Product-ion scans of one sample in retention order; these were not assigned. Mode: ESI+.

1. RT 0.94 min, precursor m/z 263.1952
128.074	45
130.051	33
132.104	100
148.986	42
187.147	55
188.071	35
189.074	32
189.162	11
197.122	38
198.107	26
213.078	36
227.048	34
237.092	19
243.016	32
243.137	32
244.112	45
245.102	35
261.140	42

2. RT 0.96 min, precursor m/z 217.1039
87.925	26
125.096	6
139.093	31
141.079	34
144.090	34
155.074	30
171.159	29
176.119	11
187.948	10
199.077	31
215.090	33
215.210	47
217.103	100

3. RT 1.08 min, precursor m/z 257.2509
122.096	36
125.123	39
131.108	37
137.138	48
139.147	27
151.873	35
153.127	36
153.161	31
187.172	31
189.123	45
196.134	35
205.098	44
215.204	31
216.058	10
219.208	100
220.205	26
229.218	43
237.221	41
255.092	29

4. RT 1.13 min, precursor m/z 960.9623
102.119	35
254.009	39
448.768	59
509.871	72
515.116	41
556.281	28
585.785	52
606.824	52
612.914	26
654.875	87
724.003	39
757.926	83
854.472	100
884.531	37
943.950	67
957.937	46
960.966	56

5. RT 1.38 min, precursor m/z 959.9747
164.921	29
249.059	100
562.075	11
565.066	58
645.158	13
652.606	64
692.961	47
696.350	56
747.910	73
815.028	53
816.204	51
849.842	73
872.056	91
898.622	44
901.511	91
917.339	60

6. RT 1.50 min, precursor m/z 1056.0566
132.108	30
135.046	33
329.266	25
453.927	16
475.880	13
547.385	19
564.489	35
579.100	8
652.403	15
653.023	17
656.038	14
657.542	11
673.154	22
772.528	27
848.555	23
887.915	17
898.198	26
922.020	20
940.664	24
943.990	100
944.960	20
965.907	29
972.357	30

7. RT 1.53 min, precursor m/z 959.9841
201.059	80
257.957	55
321.065	59
335.401	39
336.138	18
416.098	24
416.252	22
457.508	22
475.567	12
572.085	27
581.310	51
604.826	49
631.056	98
663.224	53
739.455	12
772.433	51
783.558	82
801.431	75
818.179	71
863.672	57
872.015	63
872.056	100
911.886	69

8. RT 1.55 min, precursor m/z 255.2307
129.135	46
136.123	43
142.000	72
165.169	62
195.905	68
198.051	38
208.038	76
209.108	47
215.201	30
219.208	100
221.071	46
231.045	51
234.933	53
235.266	20
235.987	42
236.878	57
236.942	61
237.224	64
238.231	47

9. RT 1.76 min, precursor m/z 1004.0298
429.199	34
438.848	24
617.258	31
821.358	23
844.032	23
855.851	11
904.987	16
924.502	23
934.477	16
943.986	100
944.298	5
945.003	22
946.009	17
979.214	11

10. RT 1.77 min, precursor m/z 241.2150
120.041	57
136.932	23
140.153	27
153.095	55
165.087	32
181.081	43
197.125	37
205.188	32
223.206	38
229.022	46
230.842	6
239.080	100
239.128	27
239.159	35

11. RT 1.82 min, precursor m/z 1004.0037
164.923	43
276.715	30
407.745	10
460.852	32
480.882	23
537.114	27
547.147	26
606.295	12
672.653	27
682.990	13
695.909	43
715.407	24
730.143	48
742.559	31
808.139	47
846.301	6
879.726	63
943.989	100
945.045	31
945.088	53
946.986	37
969.913	38

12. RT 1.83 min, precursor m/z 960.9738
185.056	28
283.122	75
429.113	51
477.953	16
486.300	28
498.818	77
664.727	62
685.542	56
709.123	61
713.550	48
730.638	100
755.802	8
775.823	80
776.355	59
821.695	52
836.688	72
843.264	85
869.883	56
958.973	61

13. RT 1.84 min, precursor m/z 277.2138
105.036	42
165.023	38
195.068	52
218.919	30
230.008	41
238.913	39
257.248	60
259.151	34
275.117	100

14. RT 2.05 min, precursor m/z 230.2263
118.082	68
132.108	46
138.095	33
139.098	38
157.972	31
181.953	49
183.115	100
185.056	62
187.190	64
189.175	49
191.223	8
214.149	46
228.237	56

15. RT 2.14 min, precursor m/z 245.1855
84.015	12
90.921	25
96.996	29
113.089	29
131.085	27
132.099	37
135.055	27
152.099	32
152.158	32
198.137	28
204.927	22
220.908	22
227.185	31
243.083	100
243.226	23

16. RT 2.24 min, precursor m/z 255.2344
103.050	61
109.072	57
109.097	72
123.118	72
137.140	74
143.112	96
167.146	91
177.166	61
187.008	100
195.062	87
195.112	93
195.171	89
195.204	57
208.093	65
219.202	72
219.222	74
220.199	89
237.225	83
238.107	24
239.131	67
253.112	69

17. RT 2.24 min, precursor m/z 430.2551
181.197	25
192.017	18
195.112	40
232.129	39
245.175	40
293.172	42
294.179	32
298.200	39
326.257	39
329.241	25
336.854	5
363.197	34
389.012	42
396.161	35
399.182	17
416.123	69
425.115	32
427.223	55
427.383	41
428.166	100

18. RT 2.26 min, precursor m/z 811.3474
110.069	88
153.065	60
171.076	46
186.130	45
211.084	34
213.023	59
239.117	38
249.113	43
260.123	47
274.086	44
280.133	55
298.138	24
363.129	45
454.232	26
458.016	31
490.250	22
535.142	24
536.248	21
543.198	26
636.970	59
651.341	27
663.891	42
664.245	19
666.278	29
668.731	16
724.700	19
738.373	38
753.222	32
764.341	33
781.304	72
803.039	19
806.104	65
806.748	19
808.977	37
809.221	24
811.351	100

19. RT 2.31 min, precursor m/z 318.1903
131.060	47
132.106	24
146.055	42
159.089	39
182.063	48
187.103	36
188.074	39
199.173	40
203.139	55
205.086	41
215.134	46
219.134	35
235.086	46
257.088	32
261.148	19
273.184	40
275.706	61
276.943	42
277.215	87
278.154	56
293.036	32
301.132	42
316.222	100

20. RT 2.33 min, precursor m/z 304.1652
89.901	68
118.072	59
126.051	64
137.968	71
171.104	27
187.103	95
188.071	70
191.001	61
194.904	66
199.131	62
200.061	62
205.072	100
205.101	88
220.066	71
224.106	93
238.080	62
243.133	79
244.084	61
244.131	54
245.208	18
254.129	79
261.161	66
268.164	64
285.121	88
286.154	48
287.212	79
288.130	61
302.165	70
302.307	75

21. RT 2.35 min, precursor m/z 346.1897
76.109	91
84.090	100
148.098	74
154.057	78
179.047	98
185.075	71
185.124	69
186.127	60
199.184	67
208.139	41
212.068	81
214.118	72
215.111	55
217.162	79
219.043	83
224.169	69
227.087	59
229.118	93
234.110	72
246.141	64
255.159	86
256.075	41
267.126	74
279.091	69
281.083	55
285.175	64
299.198	59
307.262	55
312.169	50
328.851	76
329.171	59
330.911	57
342.679	48
344.185	36
346.185	53

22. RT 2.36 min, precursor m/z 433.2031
114.088	58
130.066	55
139.055	100
144.083	75
146.906	71
159.092	57
166.073	54
185.121	72
198.090	71
219.120	49
225.094	63
234.086	80
253.143	66
260.146	62
265.032	35
283.149	78
289.172	48
292.148	57
316.152	45
337.190	92
358.196	40
373.118	43
379.217	74
415.242	72
415.319	65
426.968	88
430.235	69
430.743	63
431.185	85
431.235	45
431.702	32

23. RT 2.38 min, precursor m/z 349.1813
90.030	5
115.964	41
118.003	12
138.067	37
139.041	43
185.081	26
197.024	5
197.131	33
207.118	34
225.079	34
229.122	26
230.126	21
248.881	42
258.146	33
264.145	37
264.798	50
267.933	36
276.113	30
293.241	21
316.145	44
331.013	11
331.121	28
333.153	26
347.161	27
347.252	33
349.178	100

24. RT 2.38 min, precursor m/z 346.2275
171.152	43
199.103	27
199.185	56
200.180	41
201.023	26
201.124	100
207.075	31
211.076	33
214.120	31
215.131	43
227.174	28
228.180	31
237.098	47
246.138	23
249.094	34
295.194	33
300.186	38
307.137	42
310.245	45
313.268	13
316.149	49
327.200	39
328.101	36
330.202	48
340.976	20
344.185	37

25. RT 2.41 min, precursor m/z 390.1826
146.060	37
187.117	37
201.121	44
203.119	38
205.095	35
212.103	45
217.133	52
223.097	56
241.801	46
278.117	46
288.150	39
294.216	34
307.164	39
308.121	37
316.828	47
341.100	32
353.181	33
355.182	64
371.179	43
371.221	30
372.161	41
375.166	41
379.233	8
379.694	55
388.086	32
388.219	47
388.274	35
390.178	100

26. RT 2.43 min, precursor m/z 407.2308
120.081	87
177.018	63
203.034	62
217.138	93
219.090	67
232.174	83
234.994	62
239.150	50
245.183	65
291.114	82
293.135	37
293.888	73
293.919	37
301.156	57
306.098	82
310.669	60
318.201	73
349.183	52
362.117	53
371.168	45
380.109	38
383.227	58
404.656	77
405.179	50
405.247	100

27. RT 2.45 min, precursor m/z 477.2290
100.020	25
121.029	23
139.015	30
145.083	28
186.084	16
195.082	21
209.079	23
210.119	31
230.078	40
239.100	22
241.105	32
247.128	28
263.078	27
264.089	20
266.043	22
290.164	17
316.152	26
319.089	21
339.173	44
348.953	18
349.213	14
365.050	26
383.914	12
384.159	41
414.225	13
423.192	38
426.178	39
426.696	35
436.691	32
440.187	23
457.228	15
474.188	26
474.570	26
475.251	21
475.323	13
477.225	100

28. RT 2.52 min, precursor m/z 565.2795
125.072	21
169.051	24
176.103	26
265.151	18
310.676	26
312.095	23
321.122	15
342.882	26
351.223	20
374.858	18
402.213	22
431.057	25
444.025	26
449.194	20
454.190	20
463.218	24
467.137	20
493.206	24
508.726	32
511.171	15
511.685	18
513.225	32
514.299	17
536.040	36
546.249	18
547.319	20
557.498	40
558.918	32
559.450	31
559.652	29
561.603	25
562.712	29
562.991	32
563.240	27
563.307	28
565.279	100

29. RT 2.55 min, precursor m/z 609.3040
120.085	36
136.072	31
146.057	33
157.093	34
158.085	36
201.119	45
225.082	35
245.193	28
246.013	41
249.968	33
297.142	33
307.154	39
313.190	40
358.170	39
365.298	33
366.204	32
367.157	26
370.122	33
376.216	34
436.400	43
473.916	27
515.573	60
516.237	28
557.250	41
564.026	34
570.934	30
574.588	46
576.240	28
592.211	23
606.277	47
606.353	39
606.731	43
609.296	100

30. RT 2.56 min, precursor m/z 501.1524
120.081	20
155.086	16
179.044	17
197.069	15
233.143	16
239.097	15
261.141	26
262.149	14
289.053	16
302.086	13
317.112	27
324.118	13
327.178	14
340.164	14
363.197	20
401.447	13
401.894	21
413.249	21
413.901	14
415.871	19
427.663	16
433.213	16
441.311	15
454.164	19
465.976	22
476.253	19
479.225	25
492.707	13
494.980	18
498.707	13
499.198	16
499.245	15
501.159	100

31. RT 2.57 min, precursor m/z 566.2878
78.055	62
115.051	62
127.013	68
181.092	82
199.142	57
239.091	60
253.242	68
258.920	51
259.081	53
265.129	56
279.134	56
283.182	60
305.131	65
316.187	74
321.140	56
336.083	57
353.211	62
366.207	65
415.230	54
423.987	62
424.905	88
461.250	53
472.521	87
476.757	57
489.113	56
496.718	84
497.130	65
504.260	56
523.142	75
544.227	100
545.751	97
553.249	93
563.767	74
564.262	59

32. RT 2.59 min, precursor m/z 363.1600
83.011	12
95.065	13
105.857	12
113.065	12
116.071	10
120.080	10
168.997	8
177.092	10
187.106	9
199.150	9
201.120	13
203.121	14
204.079	9
205.109	16
213.162	10
214.177	13
219.136	10
220.140	11
231.117	8
232.172	11
243.149	10
253.108	11
281.186	13
297.197	10
300.131	9
317.856	11
329.168	10
342.167	9
343.132	12
360.172	12
360.673	10
361.176	15
363.165	100

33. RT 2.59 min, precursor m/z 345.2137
103.054	43
127.085	40
132.097	39
135.048	49
160.030	63
173.086	39
183.074	39
187.108	56
187.154	69
199.178	46
211.871	56
213.171	60
214.120	78
215.098	39
215.125	100
216.090	47
217.153	49
221.139	50
227.185	45
228.950	43
240.156	62
242.811	54
246.134	41
247.137	68
255.107	56
275.200	40
293.148	47
298.148	51
299.205	44
304.171	55
327.202	56
328.176	82
328.204	77
329.175	46
337.204	78
345.216	82

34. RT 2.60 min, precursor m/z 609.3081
110.072	31
139.086	23
154.086	36
164.923	19
208.255	23
263.129	22
273.039	26
307.157	21
329.164	23
369.765	19
374.214	23
384.100	19
392.217	20
407.150	27
415.456	34
469.803	22
485.593	33
493.277	30
497.174	21
504.282	20
505.302	28
507.761	25
509.228	22
512.652	32
526.352	24
531.207	23
534.170	22
534.248	27
546.244	25
559.760	24
584.957	23
591.333	20
605.545	23
606.293	23
607.265	23
609.312	100

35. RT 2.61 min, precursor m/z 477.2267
76.937	9
120.085	6
178.062	6
179.001	5
203.107	7
210.050	6
219.131	8
238.903	5
240.139	4
247.128	7
273.075	5
275.085	5
280.126	6
299.111	6
331.915	6
345.159	5
359.191	5
362.124	5
375.216	5
381.293	7
387.216	11
391.197	6
409.189	6
427.239	7
433.200	4
448.692	5
459.294	7
464.894	7
465.074	5
474.241	6
474.708	4
475.459	8
477.230	100

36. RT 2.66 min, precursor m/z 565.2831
117.075	11
130.109	15
183.152	12
189.891	10
216.845	16
223.064	17
223.163	18
229.143	14
275.112	15
279.104	14
280.126	14
305.134	11
314.050	13
329.146	13
337.822	12
340.182	13
343.129	17
357.699	15
371.662	13
391.185	10
420.103	12
452.533	17
453.426	12
455.497	13
519.244	11
523.206	11
540.283	11
547.347	11
554.284	13
557.221	14
559.605	13
561.254	12
563.195	15
563.312	20
563.487	11
565.282	100

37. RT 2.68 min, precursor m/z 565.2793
137.091	12
154.076	11
191.102	8
199.145	8
227.032	11
229.121	8
246.153	8
249.116	8
283.128	9
284.134	9
305.134	10
307.213	8
317.072	9
321.218	7
339.155	8
373.110	11
377.351	9
383.165	8
411.047	8
418.159	10
425.681	8
427.152	8
442.231	12
475.155	8
505.248	12
507.250	8
540.755	7
546.598	7
548.246	8
556.948	8
557.615	8
562.250	10
563.047	15
565.282	100

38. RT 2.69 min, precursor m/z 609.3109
156.074	18
277.938	14
279.177	13
307.105	13
323.094	13
353.349	16
366.211	14
389.742	23
391.681	12
392.198	13
463.282	12
477.232	15
498.178	12
500.286	12
519.275	14
529.810	13
530.300	15
535.800	19
543.939	13
547.275	13
557.033	16
563.624	13
578.017	16
606.827	12
606.987	17
607.261	12
607.317	19
609.305	100

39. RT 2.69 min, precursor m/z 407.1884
119.045	15
134.941	19
136.060	13
167.083	21
203.062	19
205.104	18
227.176	15
231.078	16
232.111	16
233.128	13
235.111	19
239.114	18
241.092	18
271.079	14
278.174	18
279.094	13
292.113	19
313.207	17
317.211	14
318.201	12
323.888	12
331.005	16
337.197	14
338.166	19
349.179	18
359.217	17
362.207	13
369.031	15
391.209	16
404.202	35
404.703	16
407.194	100

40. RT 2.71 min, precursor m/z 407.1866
120.078	21
158.129	19
165.077	17
166.086	23
215.143	18
226.122	21
227.173	17
234.119	26
242.150	17
242.960	18
244.127	23
259.116	21
265.151	17
305.176	22
307.126	21
308.103	20
330.657	23
343.176	28
348.202	18
349.171	17
353.192	17
354.147	17
364.187	18
366.089	20
366.878	19
376.458	26
382.059	16
400.164	22
401.220	21
404.195	39
404.260	19
404.711	21
405.221	20
405.677	30
407.188	100

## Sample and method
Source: Homo sapiens
MS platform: maXis
Preparation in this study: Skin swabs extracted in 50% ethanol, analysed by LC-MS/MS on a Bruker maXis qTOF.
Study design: Skin swab samples were collected from 17 facial spots of one volunteer every day for 10 days to map the skin surface chemistry over time. Beauty products used by the subject were also analysed to relate skin molecules to product exposure.
Run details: material: facial skin swab; time: day 10
Dataset: 3D molecular analysis of skin surface Time Course -man-Face. MS/MS Data
